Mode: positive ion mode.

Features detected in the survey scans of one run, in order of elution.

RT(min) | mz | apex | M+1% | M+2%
1.51 | 412.076 | 6.8e3 | - | -
1.51 | 237.989 | 5.7e3 | - | -
1.51 | 388.040 | 4.8e3 | 20 | -
1.51 | 482.993 | 4.3e3 | 30 | -
1.52 | 88.953 | 2.2e4 | - | -
1.52 | 285.104 | 1.4e4 | - | -
1.52 | 77.038 | 1.3e4 | - | -
1.52 | 163.028 | 1.2e4 | - | -
1.52 | 100.112 | 1.1e4 | - | -
1.52 | 88.022 | 1.0e4 | - | -
1.52 | 231.909 | 9.3e3 | - | -
1.52 | 350.834 | 8.8e3 | - | -
1.52 | 288.065 | 8.1e3 | - | -
1.52 | 259.991 | 6.6e3 | - | -
1.52 | 220.872 | 6.1e3 | - | -
1.52 | 368.846 | 6.0e3 | - | -
1.52 | 601.087 | 4.0e3 | - | -
1.53 | 218.977 | 3.8e3 | - | -
1.54 | 309.042 | 7.0e3 | - | -
1.54 | 126.990 | 3.7e3 | - | -
1.57 | 272.933 | 4.6e3 | - | -
1.58 | 257.975 | 5.9e3 | - | -
1.59 | 218.977 | 4.1e3 | - | -
1.61 | 218.974 | 4.2e3 | - | -
1.63 | 185.114 | 5.2e3 | - | -
1.63 | 257.979 | 6.5e3 | - | -
1.63 | 272.933 | 4.5e3 | - | -
1.63 | 332.193 | 3.2e3 | - | -
1.65 | 236.999 | 3.8e3 | - | -
1.65 | 236.995 | 3.5e3 | - | -
1.65 | 279.910 | 3.3e3 | - | -
1.66 | 177.955 | 7.1e3 | - | -
1.68 | 218.977 | 4.4e3 | - | -
1.68 | 239.966 | 3.7e3 | - | -
1.68 | 325.915 | 3.4e3 | - | -
1.69 | 195.963 | 4.4e3 | - | -
1.69 | 218.974 | 4.2e3 | - | -
1.70 | 289.927 | 3.4e3 | - | -
1.70 | 257.979 | 6.8e3 | - | -
1.70 | 130.016 | 3.7e3 | - | -
1.70 | 241.976 | 3.1e3 | - | -
1.71 | 159.968 | 9.0e3 | - | -
1.71 | 220.026 | 7.1e3 | - | -
1.71 | 274.965 | 3.4e3 | - | -
1.72 | 128.019 | 2.1e4 | - | -
1.72 | 79.018 | 8.1e3 | - | -
1.72 | 146.976 | 3.1e3 | - | -
1.72 | 273.955 | 1.4e4 | - | -
1.73 | 257.975 | 6.9e3 | - | -
1.73 | 187.055 | 6.2e3 | - | -
1.73 | 255.006 | 3.3e3 | - | -
1.74 | 118.122 | 9.5e3 | 8 | -
1.74 | 177.951 | 7.6e3 | - | -
1.74 | 203.034 | 9.7e3 | - | -
1.74 | 290.944 | 8.9e3 | - | -
1.74 | 185.559 | 3.7e3 | - | -
1.75 | 218.974 | 4.7e3 | - | -
1.75 | 195.960 | 4.5e3 | - | -
1.75 | 236.995 | 3.6e3 | - | -
1.75 | 357.076 | 3.3e3 | 24 | -
1.75 | 272.936 | 4.8e3 | - | -
1.77 | 134.117 | 1.3e4 | 7 | -
1.77 | 162.007 | 4.5e3 | - | -
1.77 | 177.953 | 6.7e3 | - | -
1.78 | 123.054 | 8.2e3 | - | -
1.78 | 293.077 | 7.1e3 | - | -
1.78 | 239.966 | 3.7e3 | - | -
1.78 | 262.163 | 3.2e3 | - | -
1.79 | 160.987 | 1.5e4 | - | -
1.79 | 422.747 | 3.4e3 | 53 | -
1.79 | 255.010 | 3.1e3 | - | -
1.80 | 231.907 | 4.6e3 | - | -
1.80 | 431.143 | 4.3e3 | - | -
1.81 | 257.979 | 7.2e3 | - | -
1.81 | 431.138 | 4.3e3 | 25 | -
1.81 | 310.675 | 3.9e3 | - | -
1.81 | 236.995 | 4.0e3 | - | -
1.81 | 413.897 | 4.0e3 | - | -
1.82 | 285.667 | 3.7e3 | 40 | -
1.82 | 412.252 | 3.4e3 | - | -
1.83 | 417.202 | 1.6e4 | 40 | -
1.83 | 453.120 | 5.8e3 | 19 | -
1.83 | 436.181 | 3.9e3 | 48 | -
1.83 | 412.256 | 3.1e3 | 40 | -
1.84 | 255.945 | 8.9e3 | - | -
1.85 | 246.206 | 3.6e3 | - | -
1.85 | 192.065 | 3.1e3 | - | -
1.85 | 323.184 | 3.8e3 | 36 | -
1.86 | 370.137 | 7.6e3 | 30 | -
1.86 | 236.999 | 3.7e3 | - | -
1.86 | 279.096 | 8.6e3 | 17 | -
1.86 | 505.236 | 8.2e3 | 20 | -
1.86 | 219.429 | 4.3e3 | - | -
1.86 | 247.093 | 3.5e3 | - | -
1.86 | 618.317 | 3.2e3 | 30 | -
1.87 | 328.637 | 7.5e3 | - | -
1.87 | 355.036 | 6.0e3 | - | -
1.87 | 272.936 | 4.8e3 | - | -
1.87 | 320.652 | 4.5e3 | 50 | -
1.87 | 271.670 | 4.0e3 | - | -
1.87 | 346.037 | 7.2e3 | 29 | -
1.87 | 280.674 | 5.5e3 | 31 | -
1.87 | 542.069 | 4.9e3 | - | -
1.87 | 512.242 | 4.5e3 | 53 | -
1.87 | 218.974 | 4.1e3 | - | -
1.88 | 327.060 | 4.6e3 | - | -
1.88 | 167.013 | 9.5e3 | - | -
1.88 | 354.030 | 6.2e3 | 25 | -
1.88 | 217.104 | 4.8e3 | - | -
1.88 | 153.040 | 3.7e3 | - | -
1.88 | 550.119 | 3.1e3 | - | -
1.89 | 358.702 | 6.7e3 | 45 | -
1.89 | 391.675 | 4.8e3 | 38 | -
1.90 | 738.371 | 7.3e3 | - | -
1.90 | 254.161 | 4.8e3 | - | -
1.90 | 716.392 | 7.5e3 | 34 | -
1.90 | 434.210 | 5.6e3 | 39 | -
1.90 | 654.096 | 3.4e3 | - | -
1.90 | 302.458 | 3.2e3 | 41 | -
1.91 | 267.029 | 1.3e4 | - | -
1.91 | 263.071 | 1.1e4 | - | -
1.91 | 188.066 | 9.1e3 | - | -
1.91 | 272.021 | 3.7e3 | - | -
1.91 | 369.111 | 2.1e4 | 17 | -
1.91 | 91.054 | 1.6e4 | 8 | -
1.91 | 102.046 | 1.6e4 | - | -
1.91 | 119.071 | 1.3e4 | - | -
1.91 | 93.069 | 9.2e3 | 11 | -
1.91 | 333.992 | 9.0e3 | - | -
1.91 | 77.039 | 8.8e3 | - | -
1.91 | 204.032 | 8.2e3 | - | -
1.91 | 302.001 | 7.8e3 | - | -
1.91 | 234.059 | 7.5e3 | 22 | -
1.91 | 572.135 | 5.4e3 | - | -
1.91 | 120.870 | 5.4e3 | - | -
1.91 | 251.045 | 5.3e3 | - | -
1.91 | 453.067 | 4.9e3 | - | -
1.91 | 245.061 | 4.7e3 | - | -
1.91 | 391.096 | 4.2e3 | - | -
1.91 | 117.057 | 4.0e3 | - | -
1.91 | 351.999 | 3.5e3 | - | -
1.92 | 247.128 | 3.3e3 | - | -
1.92 | 461.478 | 1.4e4 | 46 | -
1.92 | 152.056 | 1.1e4 | - | -
1.92 | 112.050 | 5.7e3 | - | -
1.92 | 589.139 | 5.0e3 | - | -
1.92 | 573.142 | 4.6e3 | - | -
1.92 | 614.967 | 3.9e3 | 149 | -
1.92 | 210.050 | 3.9e3 | - | -
1.93 | 461.726 | 1.2e4 | - | -
1.93 | 306.053 | 5.9e3 | - | -
1.94 | 320.096 | 2.1e4 | 13 | -
1.94 | 367.150 | 1.5e4 | 18 | -
1.94 | 443.769 | 4.7e3 | 48 | -
1.94 | 421.758 | 4.6e3 | 45 | -
1.94 | 244.165 | 3.7e3 | - | -
1.95 | 593.300 | 4.2e3 | 28 | -
1.95 | 347.865 | 3.6e3 | 59 | -
1.95 | 341.864 | 3.5e3 | - | -
1.96 | 232.631 | 5.0e3 | - | -
1.96 | 139.990 | 3.7e3 | - | -
1.96 | 232.628 | 4.3e3 | - | -
1.96 | 236.999 | 3.7e3 | - | -
1.96 | 262.083 | 3.4e3 | - | -
1.97 | 250.093 | 1.7e4 | - | -
1.97 | 488.236 | 8.3e3 | 19 | -
1.97 | 240.102 | 7.3e3 | - | -
1.97 | 136.062 | 7.0e3 | - | -
1.97 | 403.717 | 5.8e3 | 51 | -
1.97 | 346.965 | 4.6e3 | - | -
1.97 | 347.216 | 4.0e3 | - | -
1.97 | 335.516 | 3.2e3 | - | -
1.97 | 342.167 | 3.2e3 | - | -
1.97 | 574.130 | 1.5e4 | 21 | -
1.97 | 306.542 | 8.0e3 | - | -
1.97 | 552.738 | 7.9e3 | 46 | -
1.97 | 341.205 | 4.7e3 | - | -
1.97 | 409.895 | 3.9e3 | - | -
1.97 | 563.729 | 3.8e3 | 43 | -
1.97 | 530.754 | 3.6e3 | 48 | -
1.98 | 350.212 | 6.6e3 | 49 | -
1.98 | 590.122 | 6.6e3 | - | -
1.98 | 305.086 | 6.4e3 | - | -
1.98 | 316.668 | 3.4e3 | - | -
1.98 | 314.539 | 3.2e3 | - | -
1.98 | 315.548 | 3.1e3 | - | -
1.98 | 408.223 | 1.1e4 | 38 | -
1.98 | 629.781 | 6.0e3 | 61 | -
1.98 | 430.203 | 5.0e3 | - | -
1.98 | 509.220 | 4.9e3 | 56 | -
1.98 | 271.077 | 3.3e3 | - | -
1.98 | 487.238 | 3.1e3 | - | -
1.99 | 320.162 | 3.5e3 | - | -
2.00 | 118.122 | 5.8e3 | - | -
2.00 | 220.023 | 3.9e3 | - | -
2.01 | 364.875 | 9.4e3 | - | -
2.01 | 184.002 | 9.1e3 | - | -
2.01 | 272.169 | 5.8e3 | - | -
2.01 | 365.205 | 5.3e3 | - | -
2.01 | 381.700 | 1.2e4 | 30 | -
